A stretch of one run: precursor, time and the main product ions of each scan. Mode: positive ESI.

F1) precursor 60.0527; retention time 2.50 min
60.0527	100
58.0371	1
54.0059	1

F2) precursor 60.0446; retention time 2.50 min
60.0446	100
54.0058	3

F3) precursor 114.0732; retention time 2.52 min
108.9582	16
91.0572	27
90.9476	62
86.0712	2
86.0599	2
73.0467	7
72.9371	100
72.0807	5
68.0496	3

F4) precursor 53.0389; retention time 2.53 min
53.0389	14
53.0025	100

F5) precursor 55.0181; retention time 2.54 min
55.0181	26
53.0389	100
53.0025	46
51.0232	4

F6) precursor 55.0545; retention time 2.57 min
55.0545	100
53.0389	37
53.0137	2
53.0025	13

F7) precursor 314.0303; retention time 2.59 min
291.7345	8
272.2154	8
262.2374	9
250.0142	14
233.9937	31
215.9829	100
213.9908	16
198.9790	15
195.9814	14
118.9950	7

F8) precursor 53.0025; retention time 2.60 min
53.0388	14
53.0025	100

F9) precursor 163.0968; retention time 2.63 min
163.0965	5
149.0448	14
116.9629	2
93.0364	9
91.0572	100
84.9597	2
75.0260	3
73.0467	21

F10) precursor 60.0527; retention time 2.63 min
60.0527	100
54.0058	1

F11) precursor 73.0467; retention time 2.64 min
62.9898	3
61.0105	5
58.0609	12
57.0575	5
57.0531	2
56.0578	73
55.0545	100
54.0423	2
53.0389	4

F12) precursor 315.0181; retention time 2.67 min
315.0182	3
285.0447	2
242.9974	78
231.0345	5
215.0026	75
188.9871	100
170.9764	45
168.9977	2
142.9815	6

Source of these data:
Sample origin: Homo sapiens
Material: serum
Method: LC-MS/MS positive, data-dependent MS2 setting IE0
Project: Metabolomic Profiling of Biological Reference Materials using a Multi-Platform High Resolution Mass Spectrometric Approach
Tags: Metabolomics, Biofluid
